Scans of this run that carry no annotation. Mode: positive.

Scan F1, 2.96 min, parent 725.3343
# Strong [25-100%]
219.058,237.070,248.780,374.160,378.900,417.753,447.917,689.420
# Weak [0-25%]
280.272,298.148,346.792,355.039,375.159,375.224,376.155,418.844,467.069,599.776

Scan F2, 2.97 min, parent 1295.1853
# Strong [25-100%]
160.804,374.157,375.158,543.017
# Weak [0-25%]
120.082,161.064,167.083,255.088,305.155,373.128,373.345,374.215,376.034,711.214,805.134,888.736,1059.444,1119.516

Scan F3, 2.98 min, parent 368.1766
# Strong [25-100%]
94.071,95.067,96.081,99.035,110.061,118.065,119.064,120.082,122.096,123.085,136.942,138.083,164.101,169.087,182.880,220.146,246.147,328.887

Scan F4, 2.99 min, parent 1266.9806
# Strong [25-100%]
352.175
# Weak [0-25%]
138.085,264.219,324.197,343.184,343.265,508.906,736.212,759.858,795.915,800.926,897.139,928.533,928.648,964.586,997.518,1148.516,1249.266

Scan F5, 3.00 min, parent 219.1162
# Strong [25-100%]
147.067,162.091
# Weak [0-25%]
101.946,107.046,115.981,121.014,140.923,143.884,146.058,148.069,148.976,149.070,161.081,162.124,163.098,164.063,171.063

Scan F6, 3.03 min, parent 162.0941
# Strong [25-100%]
146.059,147.069,148.071,162.095
# Weak [0-25%]
45.966,76.020,91.055,97.990,102.039,103.052,104.053,117.058,118.068,119.066,132.085,134.103,144.076,147.007

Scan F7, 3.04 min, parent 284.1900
# Strong [25-100%]
102.096,123.124,145.050,202.108,228.124,229.921,271.181
# Weak [0-25%]
100.044,126.060,128.106,131.088,140.143,168.969,170.088,171.123,198.023,203.129,205.129

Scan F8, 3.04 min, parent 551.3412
# Strong [25-100%]
162.091,176.106,219.113
# Weak [0-25%]
68.062,106.861,117.957,148.065,163.088,177.111,188.103,219.067,220.115,233.130,276.169,277.174,298.967,368.776,532.008

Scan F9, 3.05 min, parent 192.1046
# Strong [25-100%]
79.087,96.055,101.954,106.064,107.071,108.081,120.085,134.059,149.085,150.092,164.070,166.900,176.081,181.077,185.907,189.069,192.102
# Weak [0-25%]
130.069

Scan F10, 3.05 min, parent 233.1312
# Strong [25-100%]
53.893,147.065,153.080,159.077,160.075,161.083,176.107,188.924,194.077,230.990
# Weak [0-25%]
161.160,192.842

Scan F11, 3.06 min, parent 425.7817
# Strong [25-100%]
60.914,99.037,126.995,160.073,184.135,189.929,193.141,202.106,284.685,285.182,307.039,327.232
# Weak [0-25%]
90.977,156.076,166.160,203.110,217.103,345.160

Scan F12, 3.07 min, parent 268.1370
# Strong [25-100%]
190.076,191.085,219.080
# Weak [0-25%]
141.069,152.064,165.068,189.070,192.089,201.071,202.074,205.063,218.071,220.085,229.076,237.090,238.097

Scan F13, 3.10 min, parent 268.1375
# Strong [25-100%]
190.077,191.086
# Weak [0-25%]
179.085,189.070,192.087,201.068,202.077,218.073,219.080,220.084,237.091

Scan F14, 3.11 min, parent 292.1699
# Strong [25-100%]
91.073,111.043,133.873,146.066,147.064,160.078,162.087,164.101,173.083,176.108,188.109,194.901
# Weak [0-25%]
87.890,112.922,141.072,148.078,162.050,228.122

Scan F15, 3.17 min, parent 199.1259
# Strong [25-100%]
129.067,138.956,144.086,152.907,171.092,172.101,181.084,197.106,199.123
# Weak [0-25%]
120.948,145.080,146.079,153.070,156.960,167.071,183.096,195.095,196.100

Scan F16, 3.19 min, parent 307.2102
# Strong [25-100%]
99.045,102.094,116.106,123.117,124.118,145.048,159.061,202.104
# Weak [0-25%]
95.085,103.143,143.121,147.055,151.961,167.083,213.933,260.145,271.919,305.155

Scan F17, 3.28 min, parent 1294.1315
# Strong [25-100%]
373.123,374.127
# Weak [0-25%]
128.857,290.141,298.238,301.135,345.193,349.027,441.245,713.983,869.780,904.690,905.589,908.748,932.656,975.167,1030.155,1040.883

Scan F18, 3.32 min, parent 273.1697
# Strong [25-100%]
120.946,123.090,141.067,168.082,172.108,184.115,185.114,189.082,194.035,197.108,198.125,200.104,208.901,216.954,226.159,240.055,254.152,271.179

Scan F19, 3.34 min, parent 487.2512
# Strong [25-100%]
136.076
# Weak [0-25%]
107.075,107.969,139.086,153.092,226.080,244.877,273.200,303.103,318.858,331.219,347.727,357.233,374.823,375.857,376.926,428.849,464.877

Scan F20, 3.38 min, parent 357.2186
# Strong [25-100%]
93.054,99.043,108.089,115.041,127.036,143.098,145.049,156.099,159.066,184.137,186.065,190.876,202.105,216.123,223.124,229.130,245.142,247.100

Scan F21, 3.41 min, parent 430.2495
# Strong [25-100%]
123.118,159.065,216.123
# Weak [0-25%]
93.071,98.057,99.045,101.982,102.088,115.039,119.930,150.908,156.958,176.087,183.090,193.232,218.129,242.138,260.900

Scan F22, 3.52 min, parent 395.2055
# Strong [25-100%]
146.021,156.085,160.079,172.108,183.079,184.082,188.071,210.092,213.103,241.133,257.133,258.131,268.152,269.158,271.183,274.122,347.180,349.176

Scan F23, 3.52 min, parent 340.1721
# Strong [25-100%]
167.118
# Weak [0-25%]
68.075,87.019,102.091,130.123,139.126,140.137,142.069,145.050,161.104,167.147,167.188,168.122,178.136,206.120,234.952,250.913,295.105

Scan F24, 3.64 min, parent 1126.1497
# Strong [25-100%]
133.988,178.121,205.056,205.133,206.122,209.073,347.152,812.645,890.481,917.655,943.983
# Weak [0-25%]
158.964,716.649,747.766,753.819,867.732,944.057,966.033

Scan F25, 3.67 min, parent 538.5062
# Strong [25-100%]
65.981,175.034,220.935,247.933,313.130,313.962,314.851,360.774,364.933,369.035,415.823,429.918,433.934,442.479,454.916,472.189,505.084,522.288

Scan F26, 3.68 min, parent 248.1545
# Strong [25-100%]
135.030,152.056
# Weak [0-25%]
64.012,84.017,107.032,109.053,110.037,118.104,125.941,136.032,136.914,142.967,149.827,151.920,153.041,185.078,193.121,209.923

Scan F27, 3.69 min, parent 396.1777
# Strong [25-100%]
146.026,147.026,189.066,190.068,202.099,208.117,215.973,220.929,231.983,241.985,306.157,345.244
# Weak [0-25%]
143.961,145.957,163.078,174.046,190.086,337.200

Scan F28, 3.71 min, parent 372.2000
# Strong [25-100%]
139.126,140.133,199.143
# Weak [0-25%]
98.100,100.109,111.131,127.125,139.142,140.177,142.029,154.823,167.116,171.141,175.061,182.120,185.086,202.883,274.953

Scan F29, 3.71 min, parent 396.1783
# Strong [25-100%]
146.023,189.066
# Weak [0-25%]
58.036,62.020,67.919,75.918,89.966,97.925,139.154,145.040,145.942,147.024,184.031,188.825,190.066,191.072,208.109,285.148

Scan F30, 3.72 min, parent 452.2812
# Strong [25-100%]
166.193,178.113,226.739,228.065,267.164,270.130
# Weak [0-25%]
152.062,174.046,184.139,198.982,205.134,214.915,215.952,243.068,267.050,368.175,377.309,397.081

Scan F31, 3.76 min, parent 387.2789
# Strong [25-100%]
178.120,205.131
# Weak [0-25%]
120.935,128.959,132.990,137.950,177.062,178.155,179.132,204.252,204.989,205.029,206.135,211.040,238.156,244.078,287.971,289.029

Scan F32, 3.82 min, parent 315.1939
# Strong [25-100%]
154.066,155.071,167.071,168.079,180.081,192.080,193.089,198.130,208.111
# Weak [0-25%]
153.074,166.075,179.084,181.089,195.103,196.111,206.098,209.116,224.132

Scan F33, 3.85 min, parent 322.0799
# Strong [25-100%]
202.076,203.084,238.054,240.052
# Weak [0-25%]
102.089,164.112,165.023,172.069,175.918,190.113,204.081,206.929,239.058,254.828,265.051,273.018,274.033,275.015

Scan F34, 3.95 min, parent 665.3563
# Strong [25-100%]
315.187
# Weak [0-25%]
150.127,152.010,154.067,179.102,180.132,208.114,249.031,273.144,290.060,316.190,317.186,318.181,333.795,481.825,481.934,495.279,663.440

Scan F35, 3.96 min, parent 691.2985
# Strong [25-100%]
208.116,313.177,314.174,315.186,377.099
# Weak [0-25%]
121.895,170.111,194.940,302.127,316.191,343.246,375.088,378.119,379.096,380.124,460.207,594.994,633.153

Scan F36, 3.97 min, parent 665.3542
# Strong [25-100%]
315.187,316.201,317.187
# Weak [0-25%]
156.079,180.080,183.923,193.085,194.090,267.185,305.175,314.911,315.257,315.982,344.886,364.890,551.327,646.039,648.282

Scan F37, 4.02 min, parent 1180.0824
# Strong [25-100%]
127.040,226.918,233.088,259.061,260.030,879.633,895.923,943.969,944.998,974.955
# Weak [0-25%]
262.149,371.958,391.292,871.594,943.984,945.237,964.518,1038.578

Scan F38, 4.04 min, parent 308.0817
# Strong [25-100%]
158.976,160.973
# Weak [0-25%]
94.923,115.051,120.109,122.999,161.972,198.993,202.076,204.104,204.944,205.099,227.050,238.060,240.054,278.908,292.144,293.264

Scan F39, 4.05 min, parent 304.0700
# Strong [25-100%]
158.977
# Weak [0-25%]
99.859,103.055,121.128,128.060,132.960,159.979,160.968,162.016,176.989,196.990,204.961,212.027,217.103,235.070,237.040,281.877,284.090

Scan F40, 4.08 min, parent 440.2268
# Strong [25-100%]
116.920,149.861,166.134,167.118,168.113,206.130,213.145,241.037,252.141,266.995,350.877,383.232
# Weak [0-25%]
162.920,202.102,206.088,359.237,361.034,365.142

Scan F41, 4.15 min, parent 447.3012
# Strong [25-100%]
105.034,165.036,180.985,193.085,213.061,287.890,292.910,303.821,324.200,337.109,341.097,385.237,387.244,401.667,423.434,424.754,432.269,445.276

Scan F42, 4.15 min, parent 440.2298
# Strong [25-100%]
122.098,130.016,139.121,142.981,158.964,167.118,175.812,189.934,206.139,252.156,277.102,297.980,298.915,326.174,329.082,334.898,338.204,410.215

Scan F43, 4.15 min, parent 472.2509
# Strong [25-100%]
60.014,70.970,112.115,127.004,138.116,140.127,167.111,198.895,199.147,200.058,200.145,216.002,267.116,292.192,301.118,308.883,342.237,402.298

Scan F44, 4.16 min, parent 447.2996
# Strong [25-100%]
108.085,117.998,128.956,139.004,171.884,176.055,255.947,313.951,320.719,323.234,359.229,359.841,377.232,388.934,391.273,391.698,431.264,439.278

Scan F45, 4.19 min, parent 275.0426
# Strong [25-100%]
123.000,158.977,160.975
# Weak [0-25%]
62.898,105.069,118.976,124.994,128.076,128.939,155.081,158.881,159.988,162.015,166.086,167.916,194.974,206.157,234.950

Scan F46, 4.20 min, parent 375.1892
# Strong [25-100%]
165.069,166.076,167.093,201.044,203.044
# Weak [0-25%]
129.072,174.130,174.964,195.227,200.042,201.961,202.055,209.071,236.979,291.149,336.880,345.216,373.229

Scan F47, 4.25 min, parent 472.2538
# Strong [25-100%]
128.135,138.973,139.130,149.026,167.114,168.118,182.111,199.146,232.960,261.119,276.040,291.879,295.915,421.332,425.295
# Weak [0-25%]
132.908,160.983,170.122

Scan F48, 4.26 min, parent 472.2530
# Strong [25-100%]
140.129,199.142
# Weak [0-25%]
98.093,112.113,129.982,160.938,161.051,167.116,171.124,182.127,196.053,197.035,200.142,253.156,277.050,295.844,307.210,316.857

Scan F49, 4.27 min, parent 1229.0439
# Strong [25-100%]
158.975,162.971,273.319,275.038,277.037,278.048,279.038,303.156,306.088,307.098,309.156,310.070,327.240,703.619,866.496,975.093,1097.003,1229.042

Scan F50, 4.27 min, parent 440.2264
# Strong [25-100%]
109.901,135.009,139.122,157.979,167.117,168.113,199.046,212.045,227.123,288.898,336.909,382.243
# Weak [0-25%]
132.912,133.078,160.080,180.129,310.203,328.238

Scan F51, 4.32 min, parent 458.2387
# Strong [25-100%]
185.129,414.247
# Weak [0-25%]
98.101,139.121,141.140,152.153,158.979,168.950,171.117,186.135,187.144,221.184,239.883,257.165,275.032,309.156,322.894,360.989

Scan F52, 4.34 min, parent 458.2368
# Strong [25-100%]
185.129,208.144,414.243
# Weak [0-25%]
94.066,124.114,141.141,142.133,155.071,166.998,167.121,168.123,185.032,186.134,222.197,254.170,294.940,338.181,415.248

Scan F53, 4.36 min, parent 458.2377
# Strong [25-100%]
167.112,185.128,414.239,415.247
# Weak [0-25%]
94.066,105.066,110.099,124.112,127.122,141.137,158.968,166.132,188.142,221.183,254.165,265.083,384.257,417.232

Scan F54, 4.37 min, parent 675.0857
# Strong [25-100%]
338.970,340.973,356.978,358.992,368.008,369.000,370.001,371.990
# Weak [0-25%]
76.960,174.940,198.866,262.891,308.061,336.977,338.678,342.978,366.000,371.004

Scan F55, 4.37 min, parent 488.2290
# Strong [25-100%]
158.975,159.977,160.973,222.907,275.041,277.033
# Weak [0-25%]
82.091,112.005,114.844,123.895,128.025,129.069,130.075,161.982,226.154,277.069,354.968,428.829

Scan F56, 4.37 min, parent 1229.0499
# Strong [25-100%]
158.979,275.040,277.037,306.077
# Weak [0-25%]
129.065,129.984,136.916,145.059,155.197,160.969,164.877,194.948,226.960,276.050,417.813,669.004,961.040,1016.662

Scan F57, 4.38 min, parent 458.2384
# Strong [25-100%]
153.945,185.128,414.243
# Weak [0-25%]
105.056,123.091,127.121,139.124,161.091,185.167,186.130,219.930,220.190,254.170,255.190,282.171,285.128,293.175,416.244

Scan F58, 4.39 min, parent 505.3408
# Strong [25-100%]
505.334
# Weak [0-25%]
126.066,149.058,159.984,160.975,181.084,196.039,248.861,281.116,361.689,394.823,405.465,410.829,429.072,442.052,446.834,453.011,472.759

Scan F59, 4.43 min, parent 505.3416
# Strong [25-100%]
105.103,142.936,155.059,159.034,167.832,188.142,258.975,263.104,281.067,303.978,326.887,346.752,352.154,367.927,380.828,420.083,444.739,476.311

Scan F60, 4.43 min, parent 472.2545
# Strong [25-100%]
199.144
# Weak [0-25%]
81.882,127.119,139.126,140.133,141.145,153.102,167.127,170.114,181.942,184.123,200.150,238.055,251.162,252.897,328.945,344.092,369.116

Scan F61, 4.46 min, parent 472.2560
# Strong [25-100%]
167.120,199.144
# Weak [0-25%]
51.924,52.913,100.111,102.059,112.114,121.047,122.104,139.128,140.131,146.956,160.043,166.114,170.119,198.897,200.145,248.171

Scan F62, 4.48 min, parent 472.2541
# Strong [25-100%]
199.145,200.148
# Weak [0-25%]
98.097,100.109,107.963,109.116,112.110,127.129,140.133,145.047,167.118,168.128,184.115,259.046,278.935,357.007,389.095,392.967

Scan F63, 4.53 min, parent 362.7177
# Strong [25-100%]
124.007,140.108,154.053,158.048,164.038,172.062,182.047,194.087,212.094,239.105,257.118,267.102,275.123,285.110,293.155,323.697,329.172,356.186

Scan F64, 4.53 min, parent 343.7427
# Strong [25-100%]
140.107,158.116,176.128,183.147,186.112,211.144
# Weak [0-25%]
98.097,124.074,141.087,141.107,156.142,166.120,171.152,184.131,194.156,195.157,229.150,265.187

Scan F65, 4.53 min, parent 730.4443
# Strong [25-100%]
273.118,333.137,420.284,442.265,443.269,648.428,649.438
# Weak [0-25%]
160.071,231.106,277.187,334.141,421.284,436.247,437.255,444.280,454.253,652.417,712.440

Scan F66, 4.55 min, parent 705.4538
# Strong [25-100%]
420.284
# Weak [0-25%]
277.190,402.272,408.245,421.287,426.256,436.248,437.247,454.256,480.305,505.336,551.342,628.440,646.453,647.453,648.431,690.439,691.440

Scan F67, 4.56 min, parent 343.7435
# Strong [25-100%]
98.060,140.107,141.111,156.138,158.117,176.128,211.144
# Weak [0-25%]
96.063,98.098,107.059,118.074,166.123,183.145,186.111,194.152,195.151,222.144,229.160

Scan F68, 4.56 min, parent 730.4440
# Strong [25-100%]
273.119,420.282,442.267,443.267,648.431,649.430
# Weak [0-25%]
153.926,245.120,251.130,255.106,277.188,333.136,334.138,421.286,424.257,436.249,440.231,454.258

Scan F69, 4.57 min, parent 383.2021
# Strong [25-100%]
91.056,117.071,120.087,130.064,130.876,132.076,133.066,144.081,145.078,162.129,181.100,186.059,198.087,204.082,269.143,274.195,280.156,367.096

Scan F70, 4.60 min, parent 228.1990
# Strong [25-100%]
94.863,95.087,98.962,100.930,107.088,109.064,109.103,116.971,121.957,131.087,152.986,156.081,166.106,203.028,205.012
# Weak [0-25%]
153.016,171.824,213.846

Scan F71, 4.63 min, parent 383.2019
# Strong [25-100%]
91.054,120.080,131.074,143.939,162.132,267.956
# Weak [0-25%]
53.962,91.013,92.062,96.953,121.086,130.069,179.057,182.094,250.175,273.062,297.094,361.035

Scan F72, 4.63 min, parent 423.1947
# Strong [25-100%]
405.176,406.186
# Weak [0-25%]
49.915,100.956,140.892,166.122,172.064,223.936,245.146,248.115,256.062,269.091,269.130,276.944,354.297,360.940,407.195,423.194

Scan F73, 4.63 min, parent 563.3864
# Strong [25-100%]
64.913,163.162,172.069,192.199,231.060,268.060,306.119,361.190,363.194,406.170,416.054,421.148,437.353,469.416,489.000,553.433,554.028,554.801

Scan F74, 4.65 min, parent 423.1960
# Strong [25-100%]
349.079,405.172,406.187
# Weak [0-25%]
132.081,167.077,176.996,216.032,228.098,263.133,265.057,266.147,276.990,287.108,297.118,308.950,329.205,357.888,405.250

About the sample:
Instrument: maXis
Dose: 10 µM
Extract: methanol
Run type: standard
Data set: NIH Pharmacologically Active Library
